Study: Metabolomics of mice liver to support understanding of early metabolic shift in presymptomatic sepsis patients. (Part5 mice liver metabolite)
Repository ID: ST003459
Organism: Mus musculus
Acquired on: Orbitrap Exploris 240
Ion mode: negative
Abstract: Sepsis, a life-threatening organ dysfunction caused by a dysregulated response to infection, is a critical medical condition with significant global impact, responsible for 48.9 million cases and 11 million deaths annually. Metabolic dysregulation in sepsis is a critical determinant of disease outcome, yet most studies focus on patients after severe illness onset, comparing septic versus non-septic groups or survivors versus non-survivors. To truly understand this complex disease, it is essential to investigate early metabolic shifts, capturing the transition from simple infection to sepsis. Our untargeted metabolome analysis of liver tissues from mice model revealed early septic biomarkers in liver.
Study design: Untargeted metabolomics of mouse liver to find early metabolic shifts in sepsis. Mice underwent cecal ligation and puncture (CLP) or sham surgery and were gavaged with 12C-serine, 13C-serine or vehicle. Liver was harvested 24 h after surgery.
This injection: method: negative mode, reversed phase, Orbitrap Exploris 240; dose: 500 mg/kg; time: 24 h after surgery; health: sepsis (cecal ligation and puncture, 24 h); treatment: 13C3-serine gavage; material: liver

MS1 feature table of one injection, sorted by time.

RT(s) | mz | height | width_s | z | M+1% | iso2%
536 | 190.934 | 6.9e4 | 11 | - | - | -
536 | 600.007 | 6.6e4 | 3 | - | - | -
536 | 269.877 | 5.2e4 | 12 | - | - | -
536 | 426.829 | 4.2e4 | 14 | - | - | -
537 | 457.099 | 1.0e5 | 7 | - | - | -
537 | 223.901 | 8.7e4 | 7 | - | - | -
537 | 302.912 | 4.7e4 | 13 | - | - | -
537 | 678.796 | 4.1e4 | 5 | - | - | -
537 | 379.156 | 2.7e5 | 6 | 1 | 28 | -
537 | 447.144 | 1.1e5 | 6 | - | - | -
537 | 396.146 | 1.0e5 | 5 | - | - | -
537 | 593.074 | 6.6e4 | 5 | - | - | -
537 | 515.131 | 4.9e4 | 5 | - | - | -
537 | 256.868 | 4.0e4 | 31 | - | - | -
538 | 525.087 | 9.3e4 | 6 | - | - | -
538 | 661.062 | 6.3e4 | 8 | - | - | -
539 | 224.909 | 4.7e4 | 48 | - | - | -
539 | 266.896 | 3.9e4 | 31 | - | - | -
539 | 339.807 | 5.4e4 | 58 | - | - | -
541 | 544.818 | 4.2e4 | 19 | - | - | -
541 | 102.934 | 8.3e4 | 7 | - | - | -
541 | 309.857 | 4.6e4 | 94 | - | - | -
542 | 293.179 | 5.0e4 | 17 | - | - | -
543 | 257.920 | 4.5e4 | 33 | - | - | -
543 | 408.101 | 2.3e5 | 3 | - | - | -
543 | 418.130 | 1.3e5 | 3 | - | - | -
543 | 398.072 | 9.6e4 | 3 | - | - | -
543 | 400.069 | 7.9e4 | 3 | - | - | -
543 | 489.175 | 6.6e4 | 3 | - | - | -
543 | 438.178 | 5.7e4 | 3 | - | - | -
543 | 384.874 | 4.1e4 | 15 | - | - | -
543 | 492.167 | 4.1e4 | 3 | - | - | -
544 | 482.138 | 1.1e5 | 5 | - | - | -
544 | 285.207 | 4.9e4 | 3 | - | - | -
544 | 463.890 | 4.7e4 | 24 | - | - | -
544 | 654.806 | 4.3e4 | 10 | - | - | -
544 | 480.140 | 4.2e4 | 6 | - | - | -
545 | 495.116 | 2.5e5 | 5 | 1 | 26 | 38
545 | 417.207 | 4.7e4 | 5 | - | - | -
545 | 434.137 | 4.6e4 | 4 | - | - | -
545 | 444.166 | 4.6e4 | 3 | - | - | -
545 | 452.923 | 4.6e4 | 131 | - | - | -
545 | 490.169 | 3.9e4 | 3 | - | - | -
545 | 459.139 | 2.1e5 | 5 | 1 | 35 | -
545 | 514.148 | 1.2e5 | 5 | - | - | -
545 | 550.126 | 9.3e4 | 4 | - | - | -
545 | 738.022 | 6.5e4 | 3 | - | - | -
545 | 455.187 | 6.5e4 | 8 | - | - | -
545 | 593.100 | 6.1e4 | 3 | - | - | -
545 | 383.221 | 6.0e4 | 4 | - | - | -
545 | 219.845 | 5.2e4 | 116 | - | - | -
545 | 510.083 | 4.8e4 | 3 | - | - | -
545 | 508.135 | 4.0e4 | 4 | - | - | -
546 | 598.854 | 5.4e4 | 73 | - | - | -
546 | 407.879 | 4.1e4 | 35 | - | - | -
546 | 530.792 | 4.0e4 | 18 | - | - | -
547 | 308.864 | 4.8e4 | 28 | - | - | -
548 | 532.220 | 8.9e4 | 3 | - | - | -
548 | 443.332 | 1.5e5 | 4 | - | - | -
548 | 542.249 | 8.1e4 | 3 | - | - | -
548 | 522.193 | 4.5e4 | 3 | - | - | -
549 | 251.938 | 3.9e4 | 6 | - | - | -
550 | 223.901 | 1.3e5 | 52 | - | - | -
550 | 212.921 | 5.8e4 | 8 | - | - | -
550 | 350.858 | 4.1e4 | 5 | - | - | -
550 | 489.214 | 1.7e5 | 4 | 1 | 25 | -
550 | 557.202 | 1.1e5 | 5 | - | - | -
550 | 506.205 | 1.0e5 | 4 | - | - | -
550 | 567.157 | 7.4e4 | 3 | - | - | -
550 | 278.890 | 5.2e4 | 57 | - | - | -
550 | 406.122 | 5.2e4 | 5 | - | - | -
550 | 136.984 | 4.9e4 | 31 | - | - | -
550 | 165.844 | 3.9e4 | 8 | - | - | -
551 | 102.933 | 7.5e4 | 11 | - | - | -
551 | 203.074 | 4.3e4 | 4 | - | - | -
552 | 183.856 | 3.0e5 | 3 | - | - | -
552 | 134.895 | 2.6e5 | 3 | - | - | -
552 | 529.802 | 2.2e5 | 5 | - | - | -
552 | 130.936 | 2.0e5 | 5 | - | - | -
552 | 83.931 | 1.3e5 | 4 | - | - | -
552 | 121.905 | 9.8e4 | 3 | - | - | -
552 | 174.926 | 9.6e4 | 3 | - | - | -
552 | 184.856 | 6.1e4 | 6 | - | - | -
552 | 86.947 | 5.6e4 | 4 | - | - | -
552 | 114.949 | 5.1e4 | 8 | - | - | -
552 | 231.871 | 4.8e4 | 21 | - | - | -
552 | 660.709 | 4.8e4 | 3 | - | - | -
552 | 124.891 | 4.0e4 | 22 | - | - | -
552 | 754.740 | 6.0e4 | 26 | - | - | -
552 | 175.962 | 5.4e4 | 22 | - | - | -
552 | 610.810 | 5.1e4 | 28 | - | - | -
553 | 478.777 | 5.4e4 | 50 | - | - | -
553 | 624.755 | 4.4e4 | 81 | - | - | -
553 | 451.808 | 4.1e4 | 8 | - | - | -
554 | 271.228 | 4.4e4 | 8 | - | - | -
556 | 421.079 | 1.7e5 | 3 | - | - | -
556 | 709.991 | 1.7e5 | 3 | 1 | 37 | 30
556 | 373.204 | 1.3e5 | 3 | - | - | -
556 | 510.133 | 1.2e5 | 3 | - | - | -
556 | 410.098 | 1.2e5 | 3 | - | - | -
556 | 480.103 | 1.2e5 | 3 | - | - | -
556 | 699.962 | 1.0e5 | 3 | - | - | -
556 | 431.107 | 9.1e4 | 3 | - | - | -
556 | 520.161 | 9.0e4 | 4 | - | - | -
556 | 564.060 | 7.3e4 | 3 | - | - | -
556 | 423.075 | 5.9e4 | 3 | - | - | -
556 | 305.860 | 4.6e4 | 31 | - | - | -
556 | 402.066 | 4.4e4 | 3 | - | - | -
556 | 434.049 | 4.2e4 | 3 | - | - | -
556 | 418.130 | 9.4e4 | 4 | - | - | -
556 | 490.132 | 6.2e4 | 3 | - | - | -
556 | 461.178 | 5.4e4 | 3 | - | - | -
556 | 470.074 | 5.0e4 | 3 | - | - | -
556 | 447.092 | 4.6e4 | 3 | - | - | -
556 | 204.897 | 4.1e4 | 16 | - | - | -
557 | 619.289 | 1.8e5 | 4 | 1 | 35 | -
558 | 171.947 | 6.4e4 | 15 | - | - | -
558 | 121.923 | 6.1e4 | 33 | - | - | -
558 | 283.856 | 4.8e4 | 31 | - | - | -
558 | 179.903 | 4.3e4 | 10 | - | - | -
558 | 398.887 | 4.2e4 | 13 | - | - | -
558 | 160.893 | 4.2e4 | 10 | - | - | -
558 | 178.904 | 4.1e4 | 45 | - | - | -
558 | 167.924 | 3.9e4 | 9 | - | - | -
558 | 582.881 | 3.9e4 | 16 | - | - | -
558 | 250.145 | 7.9e4 | 3 | - | - | -
559 | 371.292 | 5.9e4 | 3 | - | - | -
559 | 474.781 | 4.5e4 | 72 | - | - | -
559 | 214.880 | 3.9e4 | 24 | - | - | -
560 | 462.877 | 7.9e4 | 12 | - | - | -
560 | 402.867 | 4.6e4 | 233 | - | - | -
560 | 198.932 | 4.5e4 | 30 | - | - | -
561 | 576.863 | 4.2e4 | 33 | - | - | -
562 | 338.874 | 1.4e5 | 5 | - | - | -
562 | 406.862 | 7.9e4 | 4 | - | - | -
562 | 556.817 | 6.4e4 | 7 | - | - | -
563 | 485.166 | 4.3e4 | 9 | - | - | -
564 | 102.933 | 3.1e5 | 3 | - | - | -
564 | 183.856 | 2.3e5 | 3 | - | - | -
564 | 212.911 | 2.3e5 | 4 | - | - | -
564 | 134.895 | 2.2e5 | 3 | - | - | -
564 | 132.923 | 2.0e5 | 4 | - | - | -
564 | 130.936 | 1.9e5 | 3 | - | - | -
564 | 83.931 | 1.4e5 | 5 | - | - | -
564 | 515.824 | 1.4e5 | 5 | - | - | -
564 | 488.829 | 1.2e5 | 5 | - | - | -
564 | 147.947 | 1.0e5 | 3 | - | - | -
564 | 127.942 | 9.4e4 | 5 | - | - | -
564 | 174.926 | 9.0e4 | 7 | - | - | -
564 | 527.807 | 8.3e4 | 7 | - | - | -
564 | 131.935 | 7.7e4 | 4 | - | - | -
564 | 494.192 | 7.1e4 | 12 | - | - | -
564 | 201.867 | 6.9e4 | 5 | - | - | -
564 | 564.197 | 5.9e4 | 9 | - | - | -
564 | 262.858 | 5.9e4 | 10 | - | - | -
564 | 748.725 | 4.9e4 | 16 | - | - | -
564 | 223.951 | 4.9e4 | 20 | - | - | -
564 | 520.140 | 4.7e4 | 6 | - | - | -
564 | 550.799 | 4.0e4 | 9 | - | - | -
564 | 493.198 | 6.4e4 | 12 | - | - | -
564 | 515.201 | 6.2e4 | 11 | - | - | -
564 | 297.925 | 4.8e4 | 58 | - | - | -
565 | 361.167 | 9.2e4 | 3 | - | - | -
565 | 544.268 | 8.6e4 | 4 | - | - | -
565 | 164.836 | 6.6e4 | 30 | - | - | -
565 | 231.871 | 4.9e4 | 10 | - | - | -
565 | 784.057 | 4.7e4 | 8 | - | - | -
565 | 87.925 | 4.0e4 | 14 | - | - | -
565 | 505.173 | 9.9e4 | 8 | - | - | -
565 | 545.272 | 6.8e4 | 5 | - | - | -
565 | 794.084 | 6.0e4 | 10 | - | - | -
566 | 393.172 | 2.9e5 | 7 | 1 | 18 | -
566 | 482.166 | 2.4e5 | 11 | 1 | 29 | 70
566 | 492.195 | 2.3e5 | 11 | - | - | -
566 | 471.115 | 1.2e5 | 7 | - | - | -
566 | 461.159 | 1.1e5 | 8 | 1 | 26 | -
566 | 175.962 | 5.4e4 | 34 | - | - | -
566 | 174.951 | 4.4e4 | 50 | - | - | -
567 | 539.102 | 9.3e4 | 7 | - | - | -
567 | 102.934 | 8.3e4 | 11 | - | - | -
567 | 607.090 | 6.9e4 | 6 | - | - | -
567 | 346.864 | 4.5e4 | 97 | - | - | -
567 | 384.874 | 4.3e4 | 25 | - | - | -
567 | 308.864 | 4.1e4 | 9 | - | - | -
567 | 502.224 | 9.2e4 | 11 | - | - | -
567 | 410.162 | 9.2e4 | 9 | - | - | -
567 | 686.752 | 8.4e4 | 120 | - | - | -
567 | 529.147 | 6.7e4 | 8 | - | - | -
567 | 675.078 | 5.9e4 | 7 | - | - | -
567 | 666.060 | 5.0e4 | 14 | - | - | -
567 | 159.887 | 4.7e4 | 20 | - | - | -
567 | 457.298 | 4.6e4 | 8 | - | - | -
567 | 573.789 | 4.2e4 | 68 | - | - | -
567 | 305.870 | 4.1e4 | 53 | - | - | -
567 | 302.874 | 4.0e4 | 24 | - | - | -
567 | 554.169 | 3.9e4 | 5 | - | - | -
568 | 463.890 | 4.4e4 | 11 | - | - | -
569 | 573.332 | 2.7e5 | 4 | 1 | 26 | -
569 | 362.941 | 5.4e4 | 84 | - | - | -
569 | 187.873 | 4.0e4 | 16 | - | - | -
571 | 171.947 | 5.2e4 | 12 | - | - | -
571 | 114.949 | 4.3e4 | 11 | - | - | -
571 | 622.707 | 7.3e4 | 64 | - | - | -
571 | 672.780 | 5.0e4 | 8 | - | - | -
572 | 193.877 | 2.7e5 | 95 | - | - | -
572 | 183.848 | 2.1e5 | 95 | - | - | -
572 | 617.358 | 1.5e5 | 4 | 1 | 33 | -
573 | 292.883 | 4.2e4 | 14 | - | - | -
575 | 661.384 | 1.0e5 | 3 | - | - | -
575 | 147.939 | 4.2e4 | 47 | - | - | -
576 | 582.881 | 3.9e4 | 8 | - | - | -
577 | 212.911 | 2.8e5 | 3 | - | - | -
577 | 183.856 | 2.0e5 | 3 | - | - | -
577 | 134.895 | 1.2e5 | 3 | - | - | -
577 | 241.914 | 9.9e4 | 3 | - | - | -
577 | 556.817 | 7.7e4 | 9 | - | - | -
577 | 705.410 | 6.3e4 | 4 | - | - | -
577 | 212.921 | 4.8e4 | 18 | - | - | -
577 | 597.790 | 4.5e4 | 7 | - | - | -
577 | 131.944 | 4.1e4 | 20 | - | - | -
577 | 102.934 | 8.2e4 | 5 | - | - | -
577 | 556.720 | 4.3e4 | 35 | - | - | -
578 | 544.819 | 4.3e4 | 70 | - | - | -
579 | 219.951 | 1.1e5 | 45 | - | - | -
579 | 616.768 | 4.7e4 | 5 | - | - | -
579 | 289.895 | 4.5e4 | 91 | - | - | -
581 | 149.004 | 4.2e4 | 26 | - | - | -
581 | 104.929 | 5.1e4 | 68 | - | - | -
582 | 102.934 | 7.2e4 | 6 | - | - | -
583 | 294.880 | 4.5e4 | 99 | - | - | -
583 | 342.854 | 4.2e4 | 120 | - | - | -
584 | 384.874 | 4.4e4 | 35 | - | - | -
584 | 238.858 | 4.3e4 | 56 | - | - | -
584 | 133.904 | 3.9e4 | 39 | - | - | -
585 | 324.835 | 5.5e4 | 113 | - | - | -
585 | 624.707 | 4.4e4 | 38 | - | - | -
586 | 198.932 | 4.4e4 | 138 | - | - | -
587 | 690.750 | 4.0e4 | 5 | - | - | -
587 | 219.951 | 1.2e5 | 10 | - | - | -
587 | 462.878 | 9.6e4 | 31 | - | - | -
587 | 327.906 | 4.0e4 | 11 | - | - | -
588 | 778.711 | 3.9e4 | 17 | - | - | -
589 | 233.890 | 4.4e4 | 33 | - | - | -
589 | 557.871 | 4.0e4 | 23 | - | - | -
589 | 149.004 | 3.9e4 | 13 | - | - | -
590 | 353.213 | 4.4e4 | 3 | - | - | -
591 | 308.864 | 4.3e4 | 38 | - | - | -
592 | 688.753 | 6.4e4 | 75 | - | - | -
592 | 294.954 | 5.3e4 | 228 | - | - | -
592 | 463.890 | 4.2e4 | 45 | - | - | -
593 | 318.798 | 4.0e4 | 78 | - | - | -
594 | 604.792 | 5.7e4 | 82 | - | - | -
595 | 263.866 | 4.1e4 | 54 | - | - | -
596 | 184.890 | 3.9e4 | 50 | - | - | -
596 | 102.933 | 7.5e4 | 5 | - | - | -
597 | 219.951 | 8.8e4 | 5 | - | - | -
597 | 224.909 | 5.5e4 | 67 | - | - | -
597 | 191.932 | 5.2e4 | 27 | - | - | -
597 | 393.894 | 5.1e4 | 139 | - | - | -
598 | 357.922 | 4.2e4 | 24 | - | - | -
598 | 680.319 | 5.6e4 | 3 | - | - | -
598 | 178.904 | 3.9e4 | 26 | - | - | -
599 | 596.010 | 2.1e5 | 3 | 1 | 42 | 57
599 | 619.016 | 4.9e4 | 3 | - | - | -
599 | 390.872 | 4.1e4 | 49 | - | - | -
599 | 223.951 | 3.9e4 | 24 | - | - | -
600 | 219.951 | 9.7e4 | 4 | - | - | -
600 | 524.279 | 6.4e4 | 4 | - | - | -
601 | 223.901 | 1.4e5 | 28 | - | - | -
601 | 407.187 | 1.3e5 | 6 | - | - | -
601 | 175.961 | 6.1e4 | 11 | - | - | -
601 | 656.319 | 4.8e4 | 3 | - | - | -
601 | 385.163 | 4.8e4 | 9 | - | - | -
601 | 424.177 | 4.6e4 | 7 | - | - | -
601 | 553.118 | 4.1e4 | 7 | - | - | -
601 | 257.920 | 4.0e4 | 46 | - | - | -
602 | 475.175 | 6.4e4 | 5 | - | - | -
602 | 250.884 | 6.2e4 | 19 | - | - | -
602 | 700.306 | 5.4e4 | 3 | - | - | -
602 | 238.858 | 4.9e4 | 34 | - | - | -
602 | 126.881 | 2.4e5 | 135 | - | - | -
602 | 149.887 | 2.0e5 | 95 | - | - | -
602 | 128.878 | 1.6e5 | 15 | - | - | -
602 | 172.868 | 1.5e5 | 146 | - | - | -
602 | 153.900 | 1.5e5 | 87 | - | - | -
602 | 632.319 | 1.2e5 | 4 | 1 | 33 | -
602 | 92.920 | 1.0e5 | 17 | - | - | -
602 | 189.858 | 6.2e4 | 81 | - | - | -
602 | 710.261 | 5.8e4 | 3 | - | - | -
602 | 155.897 | 4.5e4 | 40 | - | - | -
602 | 179.903 | 4.3e4 | 9 | - | - | -
602 | 152.978 | 4.0e4 | 9 | - | - | -
602 | 189.940 | 3.8e4 | 22 | - | - | -
603 | 328.099 | 2.9e5 | 4 | 1 | 21 | -
603 | 500.279 | 2.5e5 | 5 | 1 | 26 | -
603 | 341.076 | 6.6e4 | 5 | - | - | -
603 | 390.098 | 5.6e4 | 3 | - | - | -
603 | 89.941 | 4.0e4 | 25 | - | - | -
603 | 214.926 | 3.9e4 | 24 | - | - | -
604 | 325.907 | 4.4e4 | 38 | - | - | -
604 | 386.104 | 4.0e4 | 3 | - | - | -
604 | 219.950 | 8.5e4 | 7 | - | - | -
604 | 476.278 | 6.4e4 | 3 | - | - | -
604 | 248.922 | 4.5e4 | 24 | - | - | -
605 | 260.917 | 5.1e4 | 118 | - | - | -
605 | 372.901 | 4.3e4 | 13 | - | - | -
606 | 133.907 | 1.8e5 | 95 | - | - | -
606 | 201.867 | 4.8e4 | 4 | - | - | -
606 | 462.878 | 7.1e4 | 31 | - | - | -
607 | 402.851 | 3.9e4 | 5 | - | - | -
608 | 102.933 | 7.2e4 | 3 | - | - | -
608 | 206.855 | 5.4e4 | 25 | - | - | -
609 | 349.903 | 5.5e4 | 108 | - | - | -
610 | 624.708 | 4.3e4 | 20 | - | - | -
611 | 102.934 | 6.9e4 | 6 | - | - | -
613 | 219.951 | 1.2e5 | 19 | - | - | -
614 | 573.789 | 4.7e4 | 115 | - | - | -
615 | 358.841 | 4.4e4 | 142 | - | - | -
616 | 557.871 | 4.6e4 | 40 | - | - | -
616 | 171.947 | 4.2e4 | 21 | - | - | -
617 | 223.901 | 1.1e5 | 7 | - | - | -
617 | 468.817 | 4.4e4 | 8 | - | - | -
617 | 444.182 | 3.9e4 | 5 | - | - | -
619 | 384.874 | 4.7e4 | 10 | - | - | -
619 | 524.776 | 4.1e4 | 68 | - | - | -
619 | 288.936 | 4.2e4 | 59 | - | - | -
620 | 318.799 | 4.0e4 | 4 | - | - | -
620 | 464.803 | 4.0e4 | 93 | - | - | -
621 | 204.974 | 4.2e4 | 4 | - | - | -
621 | 266.896 | 4.0e4 | 41 | - | - | -
623 | 654.806 | 4.6e4 | 38 | - | - | -
623 | 187.097 | 4.1e4 | 16 | - | - | -
624 | 204.018 | 4.9e4 | 249 | - | - | -
624 | 147.939 | 4.0e4 | 91 | - | - | -
625 | 102.932 | 3.1e5 | 5 | - | - | -
625 | 134.895 | 3.0e5 | 3 | - | - | -
625 | 130.937 | 2.3e5 | 3 | - | - | -
625 | 241.914 | 2.1e5 | 3 | - | - | -
625 | 488.829 | 1.7e5 | 18 | - | - | -
625 | 184.856 | 1.6e5 | 3 | - | - | -
625 | 498.785 | 1.5e5 | 3 | - | - | -
625 | 219.951 | 1.4e5 | 42 | - | - | -
625 | 158.939 | 1.4e5 | 3 | - | - | -
625 | 114.949 | 1.2e5 | 4 | - | - | -
625 | 83.931 | 1.2e5 | 3 | - | - | -
625 | 147.947 | 1.1e5 | 4 | - | - | -
625 | 127.942 | 1.1e5 | 3 | - | - | -
625 | 231.871 | 8.8e4 | 8 | - | - | -
625 | 410.813 | 8.7e4 | 5 | - | - | -
625 | 175.962 | 7.8e4 | 7 | - | - | -
625 | 86.947 | 6.5e4 | 3 | - | - | -
625 | 550.800 | 4.9e4 | 16 | - | - | -
627 | 425.258 | 2.4e5 | 5 | 1 | 26 | -
627 | 238.858 | 4.5e4 | 4 | - | - | -
629 | 188.888 | 4.1e4 | 60 | - | - | -
630 | 349.867 | 6.9e4 | 21 | - | - | -
631 | 98.939 | 2.7e5 | 3 | - | - | -
631 | 200.859 | 2.6e5 | 4 | - | - | -
631 | 99.926 | 2.6e5 | 3 | - | - | -
631 | 133.907 | 1.9e5 | 41 | - | - | -
631 | 145.923 | 1.8e5 | 3 | - | - | -
631 | 338.874 | 1.6e5 | 3 | - | - | -
631 | 515.823 | 1.3e5 | 3 | - | - | -
631 | 222.950 | 1.2e5 | 108 | - | - | -
631 | 556.816 | 7.9e4 | 3 | - | - | -
631 | 142.929 | 7.1e4 | 3 | - | - | -
631 | 418.846 | 6.0e4 | 4 | - | - | -
631 | 227.901 | 6.0e4 | 8 | - | - | -
631 | 262.858 | 5.3e4 | 18 | - | - | -
631 | 793.691 | 4.2e4 | 34 | - | - | -
634 | 297.925 | 5.0e4 | 54 | - | - | -
634 | 483.792 | 4.1e4 | 9 | - | - | -
635 | 469.284 | 1.5e5 | 5 | 1 | 25 | -
635 | 223.901 | 1.3e5 | 24 | - | - | -
635 | 102.933 | 8.2e4 | 8 | - | - | -
635 | 289.895 | 4.2e4 | 65 | - | - | -
637 | 590.347 | 5.1e4 | 3 | - | - | -
638 | 418.846 | 4.6e4 | 11 | - | - | -
638 | 176.949 | 4.5e4 | 45 | - | - | -
638 | 182.902 | 3.8e4 | 51 | - | - | -
638 | 507.876 | 4.4e4 | 16 | - | - | -
638 | 673.742 | 4.1e4 | 61 | - | - | -
639 | 436.132 | 8.2e4 | 6 | - | - | -
639 | 426.103 | 7.3e4 | 5 | - | - | -
639 | 160.893 | 4.3e4 | 78 | - | - | -
639 | 290.890 | 3.9e4 | 10 | - | - | -
640 | 89.941 | 3.9e4 | 38 | - | - | -
642 | 451.808 | 4.3e4 | 51 | - | - | -
642 | 539.826 | 4.1e4 | 5 | - | - | -
642 | 102.934 | 9.6e4 | 14 | - | - | -
642 | 308.864 | 4.3e4 | 32 | - | - | -
643 | 513.311 | 9.3e4 | 5 | - | - | -
644 | 145.924 | 2.3e5 | 3 | - | - | -
644 | 102.932 | 1.9e5 | 7 | - | - | -
644 | 132.923 | 1.4e5 | 5 | - | - | -
644 | 183.856 | 1.4e5 | 3 | - | - | -
644 | 142.929 | 9.7e4 | 5 | - | - | -
644 | 350.858 | 5.3e4 | 6 | - | - | -
644 | 598.854 | 4.3e4 | 103 | - | - | -
645 | 297.925 | 4.2e4 | 34 | - | - | -
